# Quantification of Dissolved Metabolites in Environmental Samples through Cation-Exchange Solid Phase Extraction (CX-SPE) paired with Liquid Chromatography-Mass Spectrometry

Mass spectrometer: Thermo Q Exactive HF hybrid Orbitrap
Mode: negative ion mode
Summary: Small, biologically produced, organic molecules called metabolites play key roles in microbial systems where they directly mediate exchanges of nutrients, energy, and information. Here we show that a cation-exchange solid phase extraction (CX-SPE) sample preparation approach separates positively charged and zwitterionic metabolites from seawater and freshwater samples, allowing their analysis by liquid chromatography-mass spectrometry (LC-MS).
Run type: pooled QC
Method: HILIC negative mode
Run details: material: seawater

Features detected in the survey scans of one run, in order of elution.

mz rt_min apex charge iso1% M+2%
258.057 9.39 3.8e4 - - -
259.937 9.41 9.1e4 - - -
135.894 9.41 5.0e4 - - -
82.960 9.41 4.5e4 - - -
137.046 9.41 4.0e4 - - -
167.836 9.42 3.1e5 - - -
257.940 9.44 2.7e5 - - -
112.998 9.44 1.0e5 - - -
110.975 9.44 9.7e4 - - -
289.909 9.44 7.9e4 - - -
270.899 9.44 5.5e4 - - -
212.018 9.44 5.3e4 - - -
61.010 9.44 5.1e4 - - -
290.907 9.44 5.0e4 - - -
282.085 9.45 1.3e5 - - -
364.890 9.45 1.2e5 - - -
366.887 9.45 6.8e4 - - -
103.039 9.45 3.8e4 - - -
264.006 9.47 4.4e4 - - -
119.946 9.48 7.7e4 - - -
61.017 9.53 1.5e5 - - -
143.034 9.53 9.3e4 - - -
99.044 9.53 3.8e4 - - -
95.984 9.53 3.8e4 - - -
135.044 9.58 6.8e4 - - -
355.099 9.60 7.9e4 - - -
158.072 9.60 4.6e4 - - -
237.090 9.60 4.1e4 - - -
339.905 9.61 6.8e4 - - -
94.004 9.61 5.0e4 - - -
118.050 9.61 4.5e4 - - -
179.035 9.63 1.3e5 - - -
337.907 9.72 1.5e5 - - -
94.997 9.72 5.3e4 - - -
199.025 9.74 3.7e4 - - -
127.896 9.75 4.0e4 - - -
383.116 9.78 6.3e4 - - -
144.056 9.80 3.2e5 - - -
201.078 9.80 3.0e5 - - -
80.916 9.80 3.0e5 - - -
187.062 9.80 2.9e5 - - -
216.089 9.80 2.8e5 - - -
137.035 9.80 2.7e5 - - -
119.024 9.80 2.7e5 - - -
114.019 9.80 2.7e5 - - -
78.918 9.80 2.7e5 - - -
173.046 9.80 2.6e5 - - -
225.090 9.80 2.6e5 - - -
160.051 9.80 2.6e5 - - -
133.040 9.80 2.5e5 - - -
79.956 9.80 2.4e5 - - -
190.073 9.80 2.4e5 - - -
93.008 9.80 2.4e5 - - -
84.019 9.80 2.3e5 - - -
94.040 9.80 2.3e5 - - -
134.072 9.80 2.3e5 - - -
185.083 9.80 2.3e5 - - -
104.024 9.80 2.2e5 - - -
128.035 9.80 2.2e5 - - -
178.062 9.80 2.2e5 - - -
96.056 9.80 2.2e5 - - -
127.051 9.80 2.0e5 - - -
178.073 9.80 2.0e5 - - -
158.047 9.80 2.0e5 - - -
96.008 9.80 1.9e5 - - -
152.046 9.80 1.9e5 - - -
250.037 9.80 1.9e5 - - -
113.035 9.80 1.9e5 - - -
249.971 9.80 1.9e5 - - -
174.078 9.80 1.8e5 - - -
161.083 9.80 1.8e5 - - -
151.062 9.80 1.8e5 - - -
94.004 9.80 1.8e5 - - -
146.035 9.80 1.8e5 - - -
139.051 9.80 1.8e5 - - -
174.067 9.80 1.7e5 - - -
210.079 9.80 1.7e5 - - -
214.110 9.80 1.7e5 - - -
165.078 9.80 1.7e5 - - -
117.019 9.80 1.7e5 - - -
154.062 9.80 1.7e5 - - -
158.072 9.80 1.7e5 - - -
183.067 9.80 1.6e5 - - -
164.046 9.80 1.6e5 - - -
191.057 9.80 1.6e5 - - -
192.089 9.80 1.6e5 - - -
99.055 9.80 1.6e5 - - -
162.078 9.80 1.6e5 - - -
88.003 9.80 1.5e5 - - -
199.074 9.80 1.5e5 - - -
110.024 9.80 1.5e5 - - -
149.083 9.80 1.5e5 - - -
156.056 9.80 1.4e5 - - -
137.046 9.80 1.4e5 - - -
191.094 9.80 1.4e5 - - -
188.058 9.80 1.4e5 - - -
138.030 9.80 1.4e5 - - -
201.089 9.80 1.4e5 - - -
126.030 9.80 1.3e5 - - -
176.083 9.80 1.3e5 - - -
87.019 9.80 1.3e5 - - -
346.873 9.80 1.3e5 - - -
239.106 9.80 1.3e5 - - -
87.008 9.80 1.3e5 - - -
228.089 9.80 1.3e5 - - -
193.073 9.80 1.3e5 - - -
110.071 9.80 1.3e5 - - -
217.073 9.80 1.3e5 - - -
102.055 9.80 1.3e5 - - -
241.085 9.80 1.3e5 - - -
93.020 9.80 1.3e5 - - -
223.074 9.80 1.3e5 - - -
112.051 9.80 1.2e5 - - -
218.068 9.80 1.2e5 - - -
137.986 9.80 1.2e5 - - -
164.082 9.80 1.2e5 - - -
211.074 9.80 1.2e5 - - -
89.014 9.80 1.2e5 - - -
150.030 9.80 1.2e5 - - -
120.020 9.80 1.2e5 - - -
144.030 9.80 1.1e5 - - -
237.090 9.80 1.1e5 - - -
177.041 9.80 1.1e5 - - -
188.094 9.80 1.1e5 - - -
95.060 9.80 1.1e5 - - -
215.093 9.80 1.1e5 - - -
200.058 9.80 1.0e5 - - -
243.101 9.80 1.0e5 - - -
151.051 9.80 1.0e5 - - -
100.003 9.80 1.0e5 - - -
115.050 9.80 1.0e5 - - -
184.007 9.80 9.9e4 - - -
219.088 9.80 9.8e4 - - -
229.085 9.80 9.7e4 - - -
182.047 9.80 9.6e4 - - -
176.057 9.80 9.6e4 - - -
155.036 9.80 9.4e4 - - -
227.106 9.80 8.8e4 - - -
224.094 9.80 8.7e4 - - -
170.047 9.80 8.7e4 - - -
226.074 9.80 8.6e4 - - -
116.034 9.80 8.6e4 - - -
240.101 9.80 8.6e4 - - -
197.083 9.80 8.6e4 - - -
203.057 9.80 8.4e4 - - -
165.041 9.80 8.4e4 - - -
348.870 9.80 8.3e4 - - -
218.105 9.80 8.1e4 - - -
180.078 9.80 7.7e4 - - -
142.040 9.80 7.7e4 - - -
149.035 9.80 7.6e4 - - -
112.014 9.80 7.6e4 - - -
229.073 9.80 7.5e4 - - -
185.046 9.80 7.5e4 - - -
282.112 9.80 7.4e4 - - -
162.030 9.80 7.3e4 - - -
123.030 9.80 5.9e4 - - -
119.035 9.80 5.9e4 - - -
93.045 9.80 5.6e4 - - -
189.041 9.80 5.6e4 - - -
215.069 9.80 5.2e4 - - -
137.071 9.80 5.0e4 - - -
117.045 9.80 4.8e4 - - -
244.120 9.80 4.8e4 - - -
184.109 9.80 4.6e4 - - -
226.010 9.80 4.1e4 - - -
138.067 9.81 2.6e5 - - -
111.019 9.81 2.5e5 - - -
125.035 9.81 2.3e5 - - -
156.996 9.81 1.9e5 - - -
67.029 9.81 1.8e5 - - -
135.056 9.81 1.6e5 - - -
155.046 9.81 1.4e5 - - -
116.025 9.81 1.4e5 - - -
203.094 9.81 1.3e5 - - -
204.089 9.81 1.3e5 - - -
94.029 9.81 1.3e5 - - -
205.073 9.81 1.3e5 - - -
140.046 9.81 1.2e5 - - -
123.019 9.81 1.1e5 - - -
230.105 9.81 1.0e5 - - -
169.052 9.81 9.9e4 - - -
228.070 9.81 9.6e4 - - -
119.061 9.81 9.0e4 - - -
141.030 9.81 8.2e4 - - -
112.040 9.81 7.4e4 - - -
199.062 9.81 7.3e4 - - -
152.082 9.81 5.8e4 - - -
227.489 9.81 5.6e4 - - -
222.079 9.81 3.9e4 - - -
61.115 9.83 1.9e5 - - -
235.954 9.83 1.2e5 - - -
125.071 9.83 5.7e4 - - -
61.018 9.83 5.5e4 - - -
115.014 9.83 3.6e4 - - -
61.002 9.85 2.0e5 - - -
61.011 9.85 4.4e4 - - -
166.014 9.85 4.3e4 - - -
132.030 9.86 4.3e4 - - -
229.063 9.86 3.6e4 - - -
